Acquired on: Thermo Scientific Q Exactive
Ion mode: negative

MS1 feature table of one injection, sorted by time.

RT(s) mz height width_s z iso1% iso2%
578 323.157 1.2e5 11 - - -
578 317.102 1.2e5 10 - - -
578 317.140 1.1e5 13 - - -
578 359.150 9.0e4 13 - - -
578 250.112 8.7e4 8 - - -
578 299.138 8.0e4 10 - - -
578 167.071 5.6e4 31 - - -
578 307.047 5.5e4 10 - - -
578 228.039 5.4e4 6 - - -
578 370.080 5.2e4 13 - - -
578 129.728 5.2e4 6 - - -
578 365.167 5.2e4 11 - - -
578 137.026 5.0e4 10 - - -
578 248.024 4.9e4 8 - - -
578 193.096 4.6e4 11 - - -
578 280.236 4.5e4 65 - - -
578 254.221 4.2e4 23 - - -
579 214.070 2.6e5 15 - - -
579 272.099 2.4e5 15 1 21 20
579 246.066 1.6e5 18 - - -
579 246.028 1.2e5 17 - - -
579 389.129 8.5e4 10 - - -
579 183.103 7.8e4 102 - - -
579 448.196 5.9e4 8 - - -
579 159.103 5.3e4 32 - - -
579 192.105 4.9e4 10 - - -
579 336.149 4.9e4 10 - - -
579 125.097 4.8e4 32 - - -
579 89.926 4.7e4 8 - - -
579 358.047 4.6e4 10 - - -
579 378.121 4.2e4 7 - - -
579 293.180 4.0e4 14 - - -
580 136.863 1.4e5 13 - - -
580 128.072 1.1e5 21 - - -
580 190.043 9.0e4 15 - - -
580 147.946 6.9e4 18 - - -
580 199.098 6.7e4 10 - - -
582 131.139 3.1e5 15 - - -
582 117.056 6.8e4 78 - - -
582 328.069 6.4e4 14 - - -
582 289.080 4.7e4 8 - - -
582 220.945 4.6e4 26 - - -
582 134.024 4.0e4 10 - - -
582 399.143 3.9e4 11 - - -
582 89.052 3.6e4 18 - - -
583 342.016 6.6e4 17 - - -
583 121.014 6.2e4 7 - - -
583 144.067 5.3e4 95 - - -
583 98.949 4.6e4 33 - - -
583 263.013 4.2e4 17 - - -
583 145.098 3.7e4 33 - - -
584 143.021 1.3e5 65 - - -
584 130.056 7.3e4 17 - - -
584 215.129 5.6e4 16 - - -
584 145.087 4.4e4 95 - - -
586 126.905 3.4e5 46 - - -
586 228.932 1.7e5 43 - - -
586 175.984 9.9e4 31 - - -
586 286.974 8.1e4 41 - - -
586 160.936 5.6e4 10 - - -
586 310.935 4.6e4 34 - - -
586 159.939 3.9e4 7 - - -
586 354.102 3.8e4 4 - - -
587 143.071 1.3e5 181 - - -
587 99.009 4.9e4 85 - - -
587 122.968 4.2e4 63 - - -
587 244.906 4.1e4 40 - - -
589 213.015 4.3e4 30 - - -
589 105.979 3.9e4 21 - - -
590 219.007 4.2e4 26 - - -
592 147.986 2.4e5 13 - - -
592 140.963 1.8e5 37 - - -
592 301.121 9.2e4 13 - - -
592 150.048 5.4e4 9 - - -
592 88.998 5.0e4 38 - - -
593 133.050 1.1e5 38 - - -
593 202.029 8.5e4 33 - - -
593 270.040 7.2e4 17 - - -
593 148.952 5.4e4 46 - - -
593 101.981 5.3e4 43 - - -
593 103.004 5.3e4 47 - - -
594 236.971 9.5e4 40 - - -
594 232.026 7.9e4 24 - - -
594 222.012 7.7e4 20 - - -
594 336.011 4.2e4 17 - - -
594 359.973 4.0e4 20 - - -
596 141.070 1.7e5 26 - - -
596 149.043 1.6e5 20 - - -
596 294.001 7.8e4 19 - - -
596 130.070 6.6e4 10 - - -
596 89.051 4.7e4 88 - - -
596 130.072 4.3e4 13 - - -
597 100.040 1.2e5 24 - - -
597 130.034 4.6e4 60 - - -
599 233.021 2.9e5 20 - - -
599 319.077 1.8e5 16 - - -
599 188.036 1.6e5 21 - - -
599 206.002 1.3e5 21 - - -
599 324.006 9.8e4 20 - - -
599 306.033 6.8e4 19 - - -
599 149.041 6.5e4 21 - - -
599 264.023 4.9e4 21 - - -
599 231.050 4.4e4 20 - - -
599 326.002 4.3e4 23 - - -
600 234.976 2.6e5 58 - - -
600 218.006 1.9e5 38 - - -
600 144.030 1.5e5 33 - - -
600 126.020 7.0e4 27 - - -
600 208.000 4.5e4 21 - - -
600 158.989 4.1e4 26 - - -
602 244.032 4.4e4 21 - - -
603 105.989 4.1e5 106 - - -
603 130.041 4.0e5 7 - - -
603 147.987 1.9e5 17 - - -
603 115.004 1.7e5 9 - - -
603 299.006 5.9e4 26 - - -
604 140.964 1.7e5 19 - - -
604 256.996 6.8e4 33 - - -
604 290.056 5.6e4 21 - - -
604 88.998 4.1e4 47 - - -
604 207.945 4.0e4 34 - - -
604 145.971 3.6e4 33 - - -
604 280.957 3.6e4 40 - - -
606 223.020 1.6e5 62 - - -
606 123.989 1.1e5 42 - - -
606 220.996 6.4e4 29 - - -
607 141.071 1.7e5 13 - - -
607 94.005 8.3e4 110 - - -
607 235.974 8.0e4 31 - - -
607 283.029 4.6e4 34 - - -
607 322.968 3.8e4 30 - - -
609 222.915 4.4e4 33 - - -
609 156.943 3.9e4 36 - - -
609 89.051 3.7e4 29 - - -
610 240.964 4.7e4 34 - - -
612 174.105 3.2e5 9 - - -
612 132.982 2.9e5 26 - - -
612 254.171 1.9e5 10 - - -
612 188.939 1.6e5 43 - - -
612 297.157 1.5e5 9 - - -
612 199.098 1.5e5 9 - - -
612 129.020 1.2e5 10 - - -
612 132.030 9.5e4 11 - - -
612 380.164 8.2e4 7 - - -
612 156.121 6.7e4 9 - - -
612 112.937 4.7e4 13 - - -
612 197.082 4.3e4 10 - - -
612 146.046 3.6e4 10 - - -
612 153.092 3.6e4 9 - - -
613 90.971 3.2e5 13 - - -
613 221.951 2.8e5 10 - - -
613 201.113 1.4e5 7 - - -
613 134.061 1.2e5 9 - - -
613 142.996 1.0e5 40 - - -
613 261.944 8.7e4 9 - - -
613 159.015 7.2e4 34 - - -
613 361.156 6.0e4 9 - - -
613 176.093 4.3e4 12 - - -
613 320.143 3.9e4 6 - - -
614 116.035 1.7e5 16 - - -
614 237.092 1.7e5 6 - - -
614 105.019 1.4e5 12 - - -
614 144.976 8.9e4 26 - - -
614 94.030 8.1e4 14 - - -
614 96.960 7.8e4 7 - - -
614 108.029 7.1e4 12 - - -
614 192.061 5.6e4 6 - - -
614 182.010 4.1e4 7 - - -
614 152.072 4.1e4 10 - - -
614 154.966 4.0e4 6 - - -
614 218.044 3.9e4 9 - - -
614 122.994 3.7e4 34 - - -
616 171.066 2.5e5 9 - - -
616 221.067 2.0e5 9 - - -
616 99.926 1.5e5 14 - - -
616 127.077 1.3e5 10 - - -
616 108.022 1.2e5 9 - - -
616 224.057 8.9e4 7 - - -
616 182.057 8.0e4 6 - - -
616 343.072 7.4e4 6 - - -
616 196.073 7.0e4 10 - - -
616 272.883 7.0e4 20 - - -
616 171.041 6.7e4 7 - - -
616 259.057 5.6e4 7 - - -
616 139.043 5.4e4 10 - - -
616 109.030 5.1e4 9 - - -
616 217.108 5.1e4 10 - - -
616 173.057 4.8e4 6 - - -
616 215.093 4.5e4 10 - - -
616 200.020 3.7e4 6 - - -
616 200.068 3.6e4 6 - - -
616 315.114 3.6e4 7 - - -
617 348.140 3.1e5 9 1 8 -
617 117.929 2.3e5 14 - - -
617 195.906 1.2e5 21 - - -
617 114.934 1.0e5 13 - - -
617 118.927 6.0e4 14 - - -
617 189.077 4.3e4 26 - - -
617 192.911 4.2e4 13 - - -
617 240.155 3.8e4 6 - - -
